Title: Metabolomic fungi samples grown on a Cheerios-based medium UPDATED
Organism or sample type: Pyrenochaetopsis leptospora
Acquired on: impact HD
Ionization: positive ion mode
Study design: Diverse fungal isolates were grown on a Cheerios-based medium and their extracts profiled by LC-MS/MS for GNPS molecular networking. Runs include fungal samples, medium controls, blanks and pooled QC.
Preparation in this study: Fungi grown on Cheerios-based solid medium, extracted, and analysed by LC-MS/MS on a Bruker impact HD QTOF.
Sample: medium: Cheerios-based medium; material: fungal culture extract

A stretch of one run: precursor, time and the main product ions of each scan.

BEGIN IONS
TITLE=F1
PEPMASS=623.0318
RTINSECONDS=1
125.9905 4
269.9383 4
274.9326 4
289.9416 4
329.9608 4
331.9533 8
351.9598 8
373.9628 5
393.9711 17
395.9619 4
413.9738 10
415.9724 11
455.9883 18
457.9829 6
475.9948 20
477.9887 32
478.9908 6
540.0067 81
541.0082 10
558.0176 35
623.0319 100
END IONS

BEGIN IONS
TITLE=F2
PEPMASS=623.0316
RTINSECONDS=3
269.9373 4
291.9404 4
331.9533 6
351.9603 5
353.9561 4
393.9694 18
395.9591 4
413.9764 12
415.9724 10
455.9876 14
457.9844 4
475.9939 17
477.9882 30
478.9877 4
540.0059 84
541.0079 8
558.0161 27
559.0184 5
623.0317 100
END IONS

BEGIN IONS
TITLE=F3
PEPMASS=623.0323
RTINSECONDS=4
291.9374 4
331.9552 8
333.9486 4
351.9617 8
353.9548 4
391.9750 4
393.9692 15
413.9777 9
415.9708 10
455.9884 16
457.9813 4
475.9966 18
477.9888 30
478.9870 5
540.0053 79
541.0084 9
558.0176 25
623.0319 100
END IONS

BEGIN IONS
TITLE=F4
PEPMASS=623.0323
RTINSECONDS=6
269.9353 6
289.9420 5
290.9282 4
331.9558 8
351.9609 5
393.9705 16
413.9754 10
415.9734 10
455.9870 18
475.9945 18
477.9878 33
540.0064 77
541.0069 10
558.0170 27
623.0325 100
END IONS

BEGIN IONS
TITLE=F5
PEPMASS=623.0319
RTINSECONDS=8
287.9441 4
289.9414 6
291.9404 4
329.9589 4
331.9531 10
351.9594 7
353.9588 4
373.9634 4
393.9724 16
413.9767 14
415.9717 8
455.9874 15
457.9856 5
475.9929 18
477.9894 31
478.9869 5
540.0059 80
541.0072 8
558.0156 23
623.0319 100
END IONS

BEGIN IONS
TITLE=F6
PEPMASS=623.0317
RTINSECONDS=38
289.9433 5
291.9406 4
331.9551 9
333.9495 4
351.9603 7
391.9753 4
393.9697 19
413.9784 12
415.9713 10
455.9860 16
457.9842 5
475.9946 18
477.9898 29
478.9896 5
540.0062 80
541.0106 10
558.0178 30
559.0143 4
623.0331 100
END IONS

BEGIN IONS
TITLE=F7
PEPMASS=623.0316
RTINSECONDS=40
287.9460 4
289.9422 6
331.9545 10
349.9675 4
351.9609 6
393.9704 20
413.9783 12
415.9725 13
455.9876 18
457.9872 4
475.9951 19
477.9895 30
478.9932 4
540.0060 85
541.0060 10
558.0165 29
623.0327 100
END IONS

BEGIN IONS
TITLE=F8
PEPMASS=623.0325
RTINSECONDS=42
289.9455 7
291.9417 4
331.9554 8
351.9595 6
393.9703 13
413.9760 11
415.9716 11
455.9860 15
475.9922 19
477.9888 36
540.0052 91
541.0107 10
558.0159 28
623.0327 100
END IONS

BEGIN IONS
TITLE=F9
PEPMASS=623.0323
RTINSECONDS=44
245.9359 4
289.9463 5
290.9262 4
291.9380 5
331.9543 8
351.9589 6
352.9471 4
353.9538 4
373.9657 5
393.9694 18
413.9781 11
415.9730 12
455.9890 17
457.9873 6
475.9945 18
477.9890 34
478.9890 5
540.0056 79
541.0099 11
558.0161 27
559.0192 4
623.0324 100
END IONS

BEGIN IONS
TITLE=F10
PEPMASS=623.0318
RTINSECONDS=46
289.9434 5
331.9545 7
351.9598 6
373.9650 4
393.9705 16
395.9683 5
413.9786 10
415.9724 9
455.9848 10
457.9815 5
475.9945 15
477.9880 32
478.9889 4
540.0060 71
541.0065 9
558.0166 28
559.0186 4
623.0318 100
END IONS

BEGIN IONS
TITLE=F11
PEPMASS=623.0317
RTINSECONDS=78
329.9572 4
331.9560 8
351.9593 5
393.9725 14
413.9776 10
415.9723 12
455.9876 17
475.9943 19
477.9885 32
540.0059 72
541.0076 8
558.0166 28
559.0186 5
623.0315 100
END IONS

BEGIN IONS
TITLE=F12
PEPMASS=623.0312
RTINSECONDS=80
291.9402 5
329.9584 5
331.9568 6
351.9627 6
353.9549 5
393.9703 17
395.9685 4
413.9772 10
415.9722 10
455.9891 17
457.9818 7
475.9945 18
477.9886 31
478.9935 5
540.0057 91
541.0102 11
558.0168 29
559.0203 4
623.0316 100
END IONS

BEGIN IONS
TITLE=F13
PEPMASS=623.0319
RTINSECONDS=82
269.9356 4
289.9440 6
291.9373 4
331.9538 10
351.9601 7
393.9720 16
395.9643 4
413.9766 11
415.9743 8
455.9857 10
457.9834 6
475.9940 19
477.9884 33
540.0067 84
541.0083 12
558.0199 25
623.0317 100
END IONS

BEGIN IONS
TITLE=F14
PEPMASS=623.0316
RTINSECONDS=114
290.9255 4
329.9593 4
331.9527 8
351.9582 5
393.9691 19
413.9790 10
415.9745 11
455.9861 15
457.9847 4
475.9933 16
477.9886 31
540.0055 80
541.0079 9
558.0154 27
559.0167 4
623.0322 100
END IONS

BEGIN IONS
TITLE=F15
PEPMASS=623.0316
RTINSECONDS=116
289.9421 4
291.9355 4
331.9557 8
333.9500 4
351.9608 7
353.9559 5
393.9687 14
413.9770 10
415.9719 12
455.9867 14
475.9925 15
477.9878 30
478.9919 4
540.0053 74
541.0088 10
558.0162 25
623.0317 100
END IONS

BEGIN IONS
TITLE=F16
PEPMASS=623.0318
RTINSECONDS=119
125.9914 5
289.9427 4
331.9544 9
351.9609 5
353.9557 5
393.9689 13
413.9762 8
415.9730 11
455.9891 14
475.9934 18
477.9870 24
540.0060 76
541.0103 11
558.0165 25
623.0321 100
END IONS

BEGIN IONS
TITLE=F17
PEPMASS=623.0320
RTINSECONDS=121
289.9416 5
290.9287 6
331.9543 6
351.9610 6
353.9573 4
393.9715 18
395.9651 5
413.9773 13
415.9727 10
416.9586 4
455.9869 14
457.9800 4
475.9984 18
477.9895 31
478.9838 5
540.0064 86
541.0094 12
558.0165 28
559.0143 4
623.0330 100
END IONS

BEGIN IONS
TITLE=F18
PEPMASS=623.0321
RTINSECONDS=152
245.9341 4
289.9409 5
331.9555 8
351.9586 5
353.9548 4
373.9646 4
393.9716 18
413.9756 16
415.9722 10
455.9892 13
457.9843 5
475.9935 16
477.9895 24
478.9872 6
540.0058 83
541.0098 8
558.0173 22
623.0311 100
END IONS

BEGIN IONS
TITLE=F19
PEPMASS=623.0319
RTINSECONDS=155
287.9459 6
289.9431 6
331.9553 11
351.9579 5
353.9534 4
393.9710 16
413.9801 9
415.9717 12
455.9885 16
457.9834 6
475.9935 17
477.9893 31
478.9923 5
540.0060 82
541.0088 13
558.0162 29
623.0323 100
END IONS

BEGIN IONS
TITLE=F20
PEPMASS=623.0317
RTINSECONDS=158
289.9446 4
329.9552 4
331.9526 10
333.9504 3
351.9594 6
353.9539 4
393.9683 15
413.9753 9
415.9739 9
455.9881 14
457.9827 3
475.9918 15
477.9874 24
540.0054 68
541.0069 9
558.0177 26
623.0316 100
END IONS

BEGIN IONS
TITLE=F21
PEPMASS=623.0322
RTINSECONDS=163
269.9372 4
289.9430 7
331.9537 10
351.9595 7
353.9559 4
393.9703 18
413.9769 10
415.9732 9
455.9869 17
457.9853 4
475.9948 17
477.9902 27
540.0065 83
541.0135 8
558.0168 26
559.0163 5
623.0315 100
END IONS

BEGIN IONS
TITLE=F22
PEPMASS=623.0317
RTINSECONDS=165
287.9461 3
289.9423 5
331.9557 6
351.9607 7
393.9708 13
413.9764 10
415.9714 11
455.9858 14
475.9930 13
477.9895 31
540.0047 74
541.0121 8
558.0184 20
623.0325 100
END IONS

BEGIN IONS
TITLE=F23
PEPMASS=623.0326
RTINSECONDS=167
289.9419 4
331.9538 10
351.9589 5
393.9715 15
413.9787 11
415.9730 9
455.9880 14
457.9851 6
475.9957 16
477.9890 26
540.0070 89
541.0086 10
558.0169 25
623.0328 100
END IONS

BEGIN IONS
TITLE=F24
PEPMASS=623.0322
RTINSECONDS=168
125.9909 4
289.9425 5
331.9538 13
351.9623 6
353.9587 4
393.9709 16
413.9792 9
415.9720 11
416.9613 4
455.9882 17
457.9855 5
475.9953 19
477.9886 25
540.0057 85
541.0036 10
558.0134 24
559.0189 4
623.0316 100
END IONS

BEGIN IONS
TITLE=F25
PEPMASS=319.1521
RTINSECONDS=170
97.0664 4
99.0448 4
101.0564 5
115.0735 4
119.0843 4
123.0793 11
123.1158 4
149.0544 3
151.1118 4
153.0603 4
158.1561 5
159.0967 6
169.0490 6
202.1064 3
256.1189 3
300.1412 4
319.1522 100
END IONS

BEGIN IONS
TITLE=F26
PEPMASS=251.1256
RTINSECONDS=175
103.0547 11
107.0844 11
109.0968 23
119.0876 22
123.0828 27
134.0825 16
144.0504 13
147.0434 13
148.0752 30
149.0834 45
159.0435 21
161.0581 21
193.0816 23
206.1531 100
207.1580 30
224.0730 22
225.0677 50
226.0699 12
232.1360 13
233.0675 12
234.1458 31
236.0719 16
249.1220 11
END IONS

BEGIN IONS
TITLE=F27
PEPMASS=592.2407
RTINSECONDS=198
289.0713 2
307.0837 1
320.0893 6
321.0911 1
321.1196 5
334.0940 3
361.1387 5
362.1446 2
404.1223 4
421.1505 4
422.1544 1
429.1216 2
436.1632 2
438.1407 6
439.1429 2
447.1302 16
448.1346 5
464.1564 3
465.1587 2
474.1425 2
476.1327 2
477.1394 2
492.1517 100
493.1556 34
494.1589 7
523.1666 2
524.1720 1
544.2216 6
545.2233 2
546.1990 6
547.1991 2
560.2135 2
561.2225 46
562.2254 16
563.2302 3
592.2404 2
END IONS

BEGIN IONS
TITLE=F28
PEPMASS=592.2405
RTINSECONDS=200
289.0753 2
320.0900 7
321.1220 4
334.0947 2
335.1211 2
361.1397 5
404.1189 3
421.1513 3
422.1576 2
429.1210 2
436.1618 2
437.1668 1
438.1418 6
439.1430 1
447.1304 18
448.1380 6
449.1441 2
464.1554 4
465.1641 2
476.1350 3
477.1453 2
492.1526 100
493.1551 33
494.1613 7
495.1616 2
523.1683 2
524.1807 1
544.2187 8
545.2240 2
546.1998 5
547.2021 1
560.2134 2
561.2219 40
562.2251 14
563.2292 2
592.2415 5
END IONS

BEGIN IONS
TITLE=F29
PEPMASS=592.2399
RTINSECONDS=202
289.0726 3
290.1048 2
320.0901 7
321.1201 3
334.0959 3
335.1198 1
361.1401 5
362.1438 2
386.1635 2
404.1229 3
421.1540 1
429.1180 1
436.1594 2
437.1601 1
438.1430 4
439.1441 1
447.1300 12
448.1384 5
464.1541 4
465.1564 1
476.1397 3
477.1397 1
492.1512 100
493.1560 35
494.1588 6
495.1629 1
523.1655 2
544.2195 6
545.2221 2
546.2042 3
547.2001 2
560.2134 3
561.2208 44
562.2253 16
563.2308 4
592.2383 3
END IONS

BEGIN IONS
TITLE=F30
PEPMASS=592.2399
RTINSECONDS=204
113.0597 2
163.0600 1
289.0741 5
307.0835 1
320.0898 8
321.0916 2
321.1202 4
334.0935 6
335.1262 2
337.1161 2
361.1431 6
404.1204 3
420.1429 1
421.1494 5
422.1576 2
429.1164 3
436.1603 3
437.1581 1
438.1418 5
439.1473 2
447.1298 17
448.1399 6
464.1588 3
477.1407 2
492.1517 100
493.1560 40
494.1642 8
495.1633 2
544.2200 9
545.2222 3
546.1988 5
560.2133 2
561.2224 45
562.2266 15
563.2270 6
592.2436 5
END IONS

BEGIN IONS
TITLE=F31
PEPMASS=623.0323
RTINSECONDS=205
289.9416 5
291.9404 5
331.9570 7
333.9461 4
351.9581 6
353.9552 5
393.9703 14
413.9750 13
415.9751 9
455.9863 12
457.9806 7
475.9924 18
477.9892 26
478.9906 5
540.0053 77
541.0079 10
558.0187 26
559.0248 4
623.0313 100
END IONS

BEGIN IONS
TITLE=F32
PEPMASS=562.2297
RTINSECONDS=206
120.0797 2
290.0770 16
291.1090 7
295.1474 6
305.1101 4
307.0916 3
331.1286 5
374.1122 5
389.1327 3
389.1959 2
391.1393 6
392.1442 5
399.1098 3
406.1519 4
408.1299 6
409.1397 3
417.1192 41
418.1258 13
419.1323 3
434.1466 8
435.1512 4
445.1122 2
446.1224 3
447.1265 3
462.1415 100
463.1450 38
464.1464 10
465.1575 3
514.2108 11
515.2089 4
516.1900 9
517.1915 3
531.2104 30
532.2177 8
559.1804 4
560.1779 3
END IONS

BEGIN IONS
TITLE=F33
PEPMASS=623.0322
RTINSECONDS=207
267.1210 10
267.1538 4
289.9430 5
331.9536 8
351.9617 5
373.9622 4
392.1106 4
393.9694 16
413.9736 10
415.9713 12
455.9891 16
457.9830 5
475.9943 15
477.9870 27
540.0055 80
541.0068 9
558.0181 25
623.0336 100
END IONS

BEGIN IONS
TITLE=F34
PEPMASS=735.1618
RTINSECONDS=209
123.0411 10
123.0819 10
137.0591 7
197.0780 7
209.0800 10
215.0812 9
233.0886 7
243.0735 24
247.1339 7
251.0874 8
251.1291 7
255.1245 16
285.0843 11
291.1213 9
297.1332 10
309.0942 18
357.1582 15
363.1782 7
367.1335 7
367.1849 7
375.1626 7
379.0756 100
379.1758 12
380.0790 16
381.0720 16
381.1785 16
383.1718 8
397.1868 10
398.1808 8
403.1975 7
407.2163 7
415.1933 13
419.1684 10
431.1811 7
433.1834 7
483.2783 8
END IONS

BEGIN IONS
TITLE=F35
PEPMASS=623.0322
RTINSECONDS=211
125.9917 4
247.1353 6
287.9495 5
289.9430 5
331.9533 10
351.9583 5
353.9538 6
393.9699 17
395.9662 5
413.9767 12
415.9721 11
455.9868 14
457.9799 5
475.9933 17
477.9888 35
521.1495 4
540.0062 81
541.0118 9
558.0185 29
559.0134 5
623.0322 100
END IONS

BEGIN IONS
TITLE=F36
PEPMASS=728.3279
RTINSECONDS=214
123.0400 8
137.0563 5
181.0847 5
185.1314 2
193.0844 2
209.0766 5
211.0932 4
233.1513 2
237.1095 2
253.0973 2
255.1203 5
266.0779 3
267.1214 4
292.1175 10
293.1259 3
341.1547 4
351.1774 2
363.1782 2
367.2080 5
381.1864 4
385.1847 5
397.1847 4
399.2035 3
409.2083 2
411.2099 3
413.1661 3
492.1519 2
493.1613 2
506.2272 2
542.2394 13
543.2445 4
584.2485 8
622.3048 4
651.3035 3
710.3150 8
728.3281 100
END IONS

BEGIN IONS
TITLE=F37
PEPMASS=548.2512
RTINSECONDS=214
95.0852 3
113.0605 3
123.0401 4
137.0587 3
140.0800 3
181.0830 3
191.0582 2
192.0628 3
193.0708 25
194.0773 3
197.0798 5
198.1279 7
209.0794 4
255.1169 4
276.0947 3
305.1348 2
322.1298 21
323.1328 5
349.1073 2
350.1214 9
351.1307 18
352.1356 4
390.1951 13
391.1967 5
448.1603 10
449.1656 4
450.1724 3
478.1689 6
479.1730 3
480.1901 53
481.1889 15
482.1920 5
517.2352 5
545.2484 12
546.2462 5
548.2511 100
END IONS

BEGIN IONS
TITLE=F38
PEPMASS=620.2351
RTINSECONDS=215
289.9440 4
331.9509 6
348.0894 5
349.1158 4
351.1404 4
351.9599 4
353.9576 3
389.1322 5
393.9713 16
413.9750 12
415.9747 9
432.1126 3
449.1453 5
455.9877 13
457.9824 4
464.1604 5
466.1325 5
475.1262 20
475.9946 17
476.1313 9
477.9898 27
478.9825 4
492.1516 5
520.1471 100
521.1508 36
522.1580 8
540.0062 70
541.0114 9
558.0187 23
559.0216 4
572.2141 9
574.1964 5
589.2144 29
590.2183 14
591.2286 4
620.2364 3
END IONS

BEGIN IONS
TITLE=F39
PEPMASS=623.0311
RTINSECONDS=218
291.9403 5
331.9522 6
351.9578 5
353.9552 4
393.9715 14
413.9762 11
415.9730 10
455.9867 17
457.9837 6
475.9956 18
477.9894 28
540.0062 78
541.0072 13
558.0149 30
602.0156 4
623.0322 100
END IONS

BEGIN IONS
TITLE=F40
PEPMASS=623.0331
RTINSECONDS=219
287.9437 4
290.9276 5
331.9529 11
351.9592 7
393.9701 15
413.9764 7
415.9736 10
455.9870 18
457.9816 4
475.9924 15
477.9892 33
540.0059 81
541.0056 9
558.0185 27
559.0222 4
623.0331 100
END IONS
